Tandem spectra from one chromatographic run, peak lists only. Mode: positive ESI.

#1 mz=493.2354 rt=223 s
Mass, Abundance
367.1706, 100
355.1708, 36
337.1599, 20
325.1596, 6
293.1333, 14
261.1072, 13
249.1072, 28
163.0730, 5
161.0549, 22
149.0550, 5

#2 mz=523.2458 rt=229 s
Mass, Abundance
397.1818, 8
367.1710, 100
355.1712, 8
337.1601, 7
323.1443, 17
305.1334, 8
293.1335, 9
291.1178, 15
261.1071, 9
249.1073, 9

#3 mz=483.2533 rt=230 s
Mass, Abundance
223.1306, 17
209.1151, 9
207.0994, 61
195.0993, 52
183.0993, 41
177.0887, 39
165.0888, 69
163.0731, 39
153.0887, 100
151.0731, 29

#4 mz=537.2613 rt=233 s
Mass, Abundance
537.2620, 4
475.2253, 6
337.1592, 100
325.1590, 8
293.1327, 12
261.1067, 10
249.1070, 19
205.0809, 14
173.0547, 4
161.0547, 4

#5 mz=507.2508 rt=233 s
Mass, Abundance
337.1592, 100
325.1593, 22
293.1328, 16
249.1070, 14
205.0810, 14
193.0809, 4

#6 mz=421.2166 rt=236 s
Mass, Abundance
253.1409, 88
225.1099, 57
209.1149, 60
207.0992, 74
195.0992, 100
181.0835, 34
179.1042, 78
177.0886, 33
167.1042, 38
165.0887, 78

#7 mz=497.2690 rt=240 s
Mass, Abundance
479.2366, 27
283.1512, 30
239.1255, 20
207.0993, 100
195.0992, 23
177.0887, 73
165.0887, 23
163.0730, 18
153.0886, 22
151.0730, 29

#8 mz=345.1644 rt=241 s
Mass, Abundance
345.1650, 6
207.0992, 13
195.0991, 77
193.0835, 11
183.0991, 5
181.0834, 36
177.0885, 27
165.0886, 84
153.0885, 100
151.0729, 5

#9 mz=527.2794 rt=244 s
Mass, Abundance
283.1512, 21
239.1255, 19
223.1305, 8
207.0993, 100
195.0992, 49
177.0886, 63
165.0887, 47
163.0730, 36
151.0730, 49
139.0729, 7

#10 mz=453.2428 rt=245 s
Mass, Abundance
283.1512, 38
253.1410, 4
239.1254, 10
207.0993, 100
177.0886, 62
165.0887, 7
163.0729, 4

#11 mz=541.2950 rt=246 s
Mass, Abundance
283.1512, 39
253.1409, 12
239.1254, 13
207.0993, 100
197.1148, 4
195.0991, 29
177.0886, 84
165.0886, 25
163.0729, 12
151.0729, 60

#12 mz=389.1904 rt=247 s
Mass, Abundance
239.1255, 71
209.1150, 31
207.0994, 39
197.1149, 12
195.0993, 21
193.0836, 11
177.0887, 73
165.0887, 100
163.0730, 64
151.0730, 17

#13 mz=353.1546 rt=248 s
Mass, Abundance
353.1552, 39
321.1285, 100
293.1333, 7
291.1177, 10
277.1021, 4
261.1073, 65
245.0761, 5

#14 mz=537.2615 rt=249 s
Mass, Abundance
367.1710, 100
355.1709, 14
337.1599, 13
323.1441, 8
305.1331, 3
293.1333, 10
261.1072, 7
249.1073, 10
205.0813, 11
161.0549, 5

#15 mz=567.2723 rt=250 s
Mass, Abundance
505.2361, 25
475.2253, 61
369.1862, 53
367.1703, 76
337.1595, 100
325.1594, 31
293.1328, 58
261.1071, 51
249.1071, 99
205.0810, 54

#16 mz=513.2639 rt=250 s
Mass, Abundance
357.1647, 40
283.1510, 43
253.1408, 26
225.1099, 27
207.0992, 100
195.0990, 69
177.0885, 66
165.0885, 88
163.0729, 40
151.0728, 64

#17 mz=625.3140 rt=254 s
Mass, Abundance
443.2228, 21
411.1966, 100
399.1966, 38
367.1704, 11
337.1594, 98
323.1437, 15
293.1333, 9
249.1071, 13
205.0811, 12
129.0522, 4

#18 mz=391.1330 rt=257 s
Mass, Abundance
318.7464, 70
312.2787, 68
276.9335, 68
270.2674, 65
245.0835, 100
195.0990, 92
193.8817, 78
181.0833, 72
131.0622, 68
91.9276, 74

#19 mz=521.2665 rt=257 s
Mass, Abundance
351.1754, 82
339.1753, 22
337.1592, 100
325.1593, 36
307.1482, 9
293.1327, 29
249.1069, 28
219.0967, 14
205.0810, 20
189.0495, 16

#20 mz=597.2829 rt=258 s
Mass, Abundance
505.2360, 41
475.2253, 35
367.1703, 85
337.1592, 79
325.1593, 29
323.1435, 46
291.1172, 100
279.1171, 34
249.1070, 48
237.1068, 17

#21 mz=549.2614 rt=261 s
Mass, Abundance
528.5662, 3
487.0331, 4
369.1863, 30
337.1596, 71
335.1443, 3
291.1175, 38
263.8971, 3
259.0916, 12
249.1072, 22
203.0654, 100

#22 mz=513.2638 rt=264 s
Mass, Abundance
287.1460, 30
275.1461, 11
243.1202, 31
211.0941, 100
207.0992, 7
195.0990, 6
181.0834, 25
179.0678, 7
177.0886, 9
167.0678, 17

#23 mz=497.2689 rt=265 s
Mass, Abundance
283.1511, 15
207.0991, 41
195.0991, 7
183.0991, 42
177.0885, 33
165.0885, 7
163.0728, 4
153.0885, 100
151.0728, 5

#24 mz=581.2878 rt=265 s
Mass, Abundance
337.1594, 100
325.1593, 18
307.1483, 7
293.1330, 33
263.1225, 6
261.1070, 26
249.1070, 28
237.1074, 9
205.0810, 17

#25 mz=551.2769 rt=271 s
Mass, Abundance
337.1601, 100
325.1600, 29
293.1335, 30
249.1075, 56
237.1076, 10
205.0814, 16

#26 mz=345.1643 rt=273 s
Mass, Abundance
345.1649, 10
207.0992, 15
195.0992, 90
193.0837, 10
183.0992, 8
181.0835, 51
177.0886, 34
165.0887, 95
153.0886, 100
151.0730, 23

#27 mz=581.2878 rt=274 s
Mass, Abundance
519.2518, 17
369.1864, 27
367.1705, 4
337.1597, 100
325.1598, 9
293.1333, 17
261.1072, 13
249.1074, 23
205.0813, 20
173.0550, 10

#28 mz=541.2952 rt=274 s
Mass, Abundance
283.1513, 23
253.1412, 3
207.0993, 100
195.0993, 23
181.0837, 3
177.0886, 60
165.0887, 24
163.0729, 19
151.0730, 12
88.9528, 3

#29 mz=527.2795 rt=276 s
Mass, Abundance
283.1512, 14
269.1357, 25
239.1253, 30
223.1305, 21
207.0992, 100
195.0991, 56
177.0885, 53
165.0886, 42
163.0729, 40
151.0729, 20

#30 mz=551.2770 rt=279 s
Mass, Abundance
337.1598, 100
325.1598, 17
293.1333, 18
261.1073, 7
249.1073, 36
237.1075, 3
217.0813, 7
205.0813, 8

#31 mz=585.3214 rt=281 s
Mass, Abundance
283.1515, 21
253.1409, 5
207.0993, 58
195.0992, 83
177.0887, 47
165.0887, 100
163.0729, 3

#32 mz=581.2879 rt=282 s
Mass, Abundance
519.2515, 17
367.1706, 7
337.1595, 100
325.1595, 21
293.1331, 21
261.1070, 14
249.1072, 78
237.1072, 9
217.0812, 23
205.0811, 10

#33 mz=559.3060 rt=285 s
Mass, Abundance
283.1513, 33
239.1254, 14
237.1098, 23
223.1306, 74
209.1150, 24
207.0993, 77
195.0992, 100
177.0887, 87
165.0886, 82
163.0730, 14

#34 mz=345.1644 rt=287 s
Mass, Abundance
253.1411, 5
207.0993, 37
195.0992, 67
193.0835, 11
181.0835, 37
177.0886, 98
165.0887, 84
163.0730, 5
153.0886, 100
151.0730, 8

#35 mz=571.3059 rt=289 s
Mass, Abundance
301.1616, 7
283.1510, 30
269.1353, 4
239.1254, 14
225.1097, 8
207.0991, 100
195.0991, 24
177.0885, 65
165.0886, 16
163.0729, 14

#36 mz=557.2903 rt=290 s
Mass, Abundance
283.1512, 21
269.1357, 23
239.1253, 18
225.1098, 13
207.0992, 100
195.0991, 47
177.0886, 70
165.0886, 33
163.0729, 46
151.0730, 28

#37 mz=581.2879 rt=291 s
Mass, Abundance
519.2517, 4
337.1595, 100
325.1596, 89
293.1331, 42
279.1175, 61
267.1176, 7
261.1071, 7
249.1072, 38
217.0812, 7
205.0811, 16

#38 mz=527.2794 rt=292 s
Mass, Abundance
269.1357, 17
239.1253, 28
223.1306, 23
207.0993, 100
195.0992, 61
177.0886, 68
167.0679, 17
165.0886, 58
163.0729, 48
151.0729, 45

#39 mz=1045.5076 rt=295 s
Mass, Abundance
301.1195, 46
299.1873, 20
283.1091, 74
273.1248, 12
269.1640, 20
243.1015, 100
199.1225, 49
171.1277, 46
169.0991, 14
103.0650, 22

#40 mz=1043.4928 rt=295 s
Mass, Abundance
301.1195, 40
283.1091, 69
267.1486, 13
255.1146, 10
243.1016, 100
199.1226, 38
171.1277, 50
103.0650, 17
85.0416, 11
73.0781, 11

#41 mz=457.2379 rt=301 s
Mass, Abundance
457.2385, 100
395.2016, 20
378.8488, 6
367.1705, 48
354.3593, 5
337.1598, 6
293.1333, 8
177.0885, 6
165.0886, 6
97.0065, 6

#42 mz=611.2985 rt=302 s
Mass, Abundance
563.2782, 12
487.2252, 18
369.1862, 8
337.1595, 100
325.1595, 42
293.1330, 36
279.1174, 17
261.1070, 29
249.1071, 23
217.0811, 10

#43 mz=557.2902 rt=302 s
Mass, Abundance
287.1460, 51
239.1252, 28
225.1098, 41
223.1305, 93
211.0940, 100
207.0991, 77
195.0990, 77
177.0885, 49
165.0885, 58
163.0728, 26

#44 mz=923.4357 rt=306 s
Mass, Abundance
345.2069, 16
301.1198, 38
283.1092, 64
243.1017, 100
215.1071, 24
199.1226, 23
171.1278, 35
121.0649, 20
103.0651, 22
71.0625, 19

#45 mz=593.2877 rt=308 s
Mass, Abundance
337.1595, 48
325.1593, 24
293.1328, 32
291.1172, 100
279.1174, 22
261.1072, 11
259.0913, 31
247.0915, 10

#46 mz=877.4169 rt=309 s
Mass, Abundance
301.1195, 29
283.1092, 45
243.1016, 100
215.1068, 12
201.0909, 13
199.1226, 22
189.0786, 9
171.1277, 26
103.0650, 25
85.0416, 11

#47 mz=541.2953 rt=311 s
Mass, Abundance
283.1513, 33
253.1411, 5
207.0993, 100
195.0993, 15
177.0886, 69
165.0886, 10

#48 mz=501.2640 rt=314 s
Mass, Abundance
501.2648, 76
469.2382, 8
439.2279, 100
395.2021, 7
367.1706, 19
337.1596, 6
177.0885, 4

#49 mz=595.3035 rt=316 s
Mass, Abundance
369.1859, 6
351.1755, 4
337.1594, 100
325.1593, 29
293.1329, 85
281.1330, 12
249.1070, 35
217.0811, 4
207.0990, 4
177.0884, 8

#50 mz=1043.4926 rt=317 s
Mass, Abundance
301.1195, 58
283.1092, 65
267.1487, 15
243.1016, 100
215.1069, 11
199.1226, 49
171.1277, 82
103.0651, 15
85.0416, 16
73.0781, 21

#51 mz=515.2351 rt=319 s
Mass, Abundance
515.2360, 10
325.1594, 100
293.1329, 51
261.1069, 4
249.1072, 3
217.0812, 5

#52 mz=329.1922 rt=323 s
Mass, Abundance
329.1936, 46
285.1670, 4
253.1411, 8
223.1308, 43
221.1151, 25
193.1200, 100
191.1044, 47
180.0883, 3
177.0887, 5

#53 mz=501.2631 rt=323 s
Mass, Abundance
501.2656, 9
471.2547, 9
458.9135, 5
453.2444, 6
439.2283, 97
367.1708, 23
337.1599, 100
261.1073, 17
207.0995, 6
163.0731, 6

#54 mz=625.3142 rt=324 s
Mass, Abundance
563.2787, 11
399.1971, 24
369.1866, 24
367.1709, 76
337.1598, 100
293.1333, 20
281.1334, 9
279.1177, 23
249.1074, 68
217.0814, 13

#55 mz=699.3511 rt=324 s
Mass, Abundance
613.3010, 4
397.1812, 100
385.1813, 66
353.1552, 12
337.1598, 61
325.1597, 12
321.1283, 5
293.1331, 24
249.1074, 13
91.9278, 10

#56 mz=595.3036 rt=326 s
Mass, Abundance
369.1861, 19
337.1594, 100
293.1331, 12
283.1511, 5
261.1070, 25
249.1071, 44
217.0812, 19
207.0991, 7
177.0885, 6

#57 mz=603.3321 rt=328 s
Mass, Abundance
601.4351, 9
601.1512, 8
455.9597, 9
386.7989, 8
361.1639, 9
283.1511, 14
273.1673, 9
207.0992, 100
177.0885, 35
163.0730, 26

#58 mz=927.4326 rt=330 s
Mass, Abundance
303.1352, 23
261.1123, 25
243.1019, 21
243.0889, 23
199.1225, 47
171.1277, 100
169.0626, 90
103.0650, 55
85.0416, 29
71.0625, 54

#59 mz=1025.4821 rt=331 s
Mass, Abundance
579.2388, 56
561.2287, 47
301.1194, 46
283.1091, 100
261.1146, 47
243.1015, 97
243.0912, 45
233.1069, 56
171.1276, 68
149.0728, 64

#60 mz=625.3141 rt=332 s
Mass, Abundance
369.1858, 22
367.1701, 63
355.1703, 20
337.1591, 100
323.1435, 10
293.1327, 48
281.1327, 20
261.1065, 8
249.1068, 81
217.0809, 14

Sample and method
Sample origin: Methylobacter tundripaludum
Instrument: Q-Exactive
Study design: Non-targeted MS/MS screening of natural products from the methanotroph Methylobacter tundripaludum. Wild type, a knockout mutant and 15N-labelled cultures were analysed, along with chromatographic fractions for structure elucidation.
Preparation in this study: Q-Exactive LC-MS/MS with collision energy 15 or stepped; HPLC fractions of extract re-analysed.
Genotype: wild type
Treatment: 15N-labelled nitrogen source
Title: Methylobacter Natural Product Discovery
